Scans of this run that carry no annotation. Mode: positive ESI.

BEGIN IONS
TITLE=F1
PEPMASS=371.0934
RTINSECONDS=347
73.0106 22
149.0207 11
266.9857 36
267.9892 10
268.9655 26
283.0175 18
284.9969 100
285.9959 17
286.9984 12
299.0504 26
END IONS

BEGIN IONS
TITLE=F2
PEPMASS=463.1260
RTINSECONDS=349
207.0140 14
223.0466 51
224.0473 17
225.0260 91
226.0271 20
281.0382 31
284.9976 17
299.0495 100
300.0501 32
301.0481 18
END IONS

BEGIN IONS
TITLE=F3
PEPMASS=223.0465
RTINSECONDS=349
73.0105 6
150.9986 6
190.9803 65
196.9561 5
207.0137 85
208.0129 7
208.9926 100
209.9940 13
210.9911 13
END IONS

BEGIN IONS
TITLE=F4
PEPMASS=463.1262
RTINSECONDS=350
207.0136 12
223.0465 56
224.0476 12
225.0260 100
226.0273 18
281.0387 24
284.9975 13
299.0491 96
300.0502 35
301.0489 14
END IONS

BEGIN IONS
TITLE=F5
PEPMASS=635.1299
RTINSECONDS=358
283.2537 2
301.0439 2
304.2524 8
353.2555 11
357.0596 2
633.1515 6
633.4607 6
635.1309 100
END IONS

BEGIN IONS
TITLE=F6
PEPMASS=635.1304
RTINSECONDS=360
301.0473 2
353.2576 3
356.0586 2
357.0540 1
431.0794 1
617.1149 1
633.1481 2
633.4554 4
635.1285 100
END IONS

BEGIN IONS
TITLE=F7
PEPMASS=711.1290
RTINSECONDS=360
194.9825 2
523.4737 2
537.4887 2
693.1150 3
694.1223 3
709.1543 2
709.3773 1
711.1284 100
END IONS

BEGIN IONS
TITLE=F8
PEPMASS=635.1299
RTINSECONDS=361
353.2601 2
519.2515 2
633.1522 3
633.4539 6
635.1287 100
END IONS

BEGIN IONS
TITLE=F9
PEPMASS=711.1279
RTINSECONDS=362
299.2439 2
523.4729 3
537.4875 4
538.4921 2
693.1275 2
694.1154 3
708.3559 2
711.1300 100
END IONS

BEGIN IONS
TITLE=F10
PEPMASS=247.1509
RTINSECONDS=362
83.0278 5
107.0287 7
120.0528 22
124.0597 100
125.0614 7
131.0259 5
148.0627 15
154.0507 25
165.0902 10
174.1074 4
END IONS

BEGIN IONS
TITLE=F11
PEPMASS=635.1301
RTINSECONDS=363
617.1091 4
633.1536 5
633.4471 7
635.1306 100
END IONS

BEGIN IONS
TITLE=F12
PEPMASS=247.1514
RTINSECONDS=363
83.0298 4
98.0295 5
107.0317 8
120.0529 20
124.0596 100
148.0629 21
154.0493 5
165.0901 6
189.0962 3
END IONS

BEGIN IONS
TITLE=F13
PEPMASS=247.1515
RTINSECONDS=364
70.0279 9
83.0296 6
98.0294 8
120.0536 39
124.0593 100
125.0449 6
125.0617 11
148.0619 24
154.0486 29
172.0909 7
END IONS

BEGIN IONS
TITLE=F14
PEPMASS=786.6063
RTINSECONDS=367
124.9730 2
171.0415 2
184.0527 100
185.0587 6
194.9842 4
END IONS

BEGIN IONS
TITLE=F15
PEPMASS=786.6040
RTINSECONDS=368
124.9731 2
171.0398 3
184.0527 100
185.0554 7
194.9856 5
504.3493 2
603.5333 2
786.6013 5
END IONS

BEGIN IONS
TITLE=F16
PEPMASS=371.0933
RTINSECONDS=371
73.0117 18
266.9846 40
267.9846 11
268.9667 28
283.0186 15
284.9964 100
285.9969 24
286.9957 16
299.0491 33
303.0084 11
END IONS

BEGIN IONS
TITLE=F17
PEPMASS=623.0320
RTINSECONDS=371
331.9434 10
393.9637 21
413.9707 13
415.9669 13
455.9831 18
475.9904 22
477.9848 37
540.0040 100
558.0146 33
623.0312 95
END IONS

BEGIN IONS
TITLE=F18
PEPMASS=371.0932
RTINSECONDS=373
73.0116 24
266.9840 51
268.9637 29
281.0378 14
283.0172 15
284.9967 100
285.9980 24
286.9949 13
299.0494 47
300.0493 11
END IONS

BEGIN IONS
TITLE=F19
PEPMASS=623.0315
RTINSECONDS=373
331.9437 13
393.9648 24
413.9709 15
415.9651 13
455.9817 22
475.9880 18
477.9853 40
540.0036 100
558.0150 31
623.0309 94
END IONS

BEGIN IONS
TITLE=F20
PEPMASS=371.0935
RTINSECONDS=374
73.0111 26
167.0331 12
266.9852 45
268.9662 28
283.0188 16
284.9964 100
285.9978 26
286.9937 15
299.0503 42
300.0516 11
END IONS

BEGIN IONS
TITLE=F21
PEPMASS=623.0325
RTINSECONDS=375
331.9430 12
393.9631 22
413.9696 17
415.9665 14
455.9829 17
475.9895 24
477.9850 37
540.0037 100
558.0142 33
623.0314 89
END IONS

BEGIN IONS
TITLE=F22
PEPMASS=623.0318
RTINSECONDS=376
331.9428 11
393.9647 23
413.9720 13
415.9673 13
455.9825 22
475.9901 21
477.9852 36
540.0042 100
558.0154 31
623.0316 86
END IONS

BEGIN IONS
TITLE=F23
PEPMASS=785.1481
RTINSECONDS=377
124.9716 2
146.9582 1
184.0524 100
185.0564 5
194.9841 1
361.0182 1
603.5363 1
617.5549 1
783.1514 1
785.1483 65
END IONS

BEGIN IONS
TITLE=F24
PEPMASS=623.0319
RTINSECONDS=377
331.9441 11
393.9639 22
413.9714 18
415.9659 15
455.9825 20
475.9892 25
477.9857 38
540.0037 100
558.0154 35
623.0313 86
END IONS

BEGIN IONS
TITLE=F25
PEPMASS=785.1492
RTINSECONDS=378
86.0648 1
124.9722 2
184.0527 100
185.0558 4
186.0565 2
194.9818 2
599.5010 1
783.1941 1
785.1497 43
END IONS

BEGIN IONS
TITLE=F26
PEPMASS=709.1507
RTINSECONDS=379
224.0496 1
225.0252 1
225.0430 2
301.0451 2
356.0618 2
357.0616 1
523.4601 2
707.1659 2
709.1480 100
END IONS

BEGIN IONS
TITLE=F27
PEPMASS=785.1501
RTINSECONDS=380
124.9749 2
184.0531 100
185.0579 7
194.9825 3
229.1385 1
617.5390 2
782.5821 1
785.1506 49
END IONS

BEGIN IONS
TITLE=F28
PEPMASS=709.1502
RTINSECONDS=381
225.0286 2
299.0483 1
353.2566 2
355.0578 2
381.2884 2
523.4711 1
537.4897 2
707.1741 4
707.3504 1
709.1497 100
END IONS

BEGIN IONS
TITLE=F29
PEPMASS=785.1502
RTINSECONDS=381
124.9735 3
184.0527 100
185.0567 4
194.9836 2
223.0497 1
359.0344 1
523.4722 2
599.4935 1
783.1701 1
785.1486 88
END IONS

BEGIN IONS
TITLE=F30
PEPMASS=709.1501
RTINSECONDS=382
223.0477 1
301.0490 1
353.2601 1
355.0587 2
356.0574 1
357.0572 2
381.2864 2
537.4822 1
707.1791 3
709.1494 100
END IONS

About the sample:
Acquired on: impact HD
Preparation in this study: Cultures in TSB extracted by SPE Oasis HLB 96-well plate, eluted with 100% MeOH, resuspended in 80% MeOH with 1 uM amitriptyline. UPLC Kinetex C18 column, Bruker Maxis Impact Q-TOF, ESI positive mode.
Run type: pooled QC
Title: Human Skin Microbiome Isolates
Tags: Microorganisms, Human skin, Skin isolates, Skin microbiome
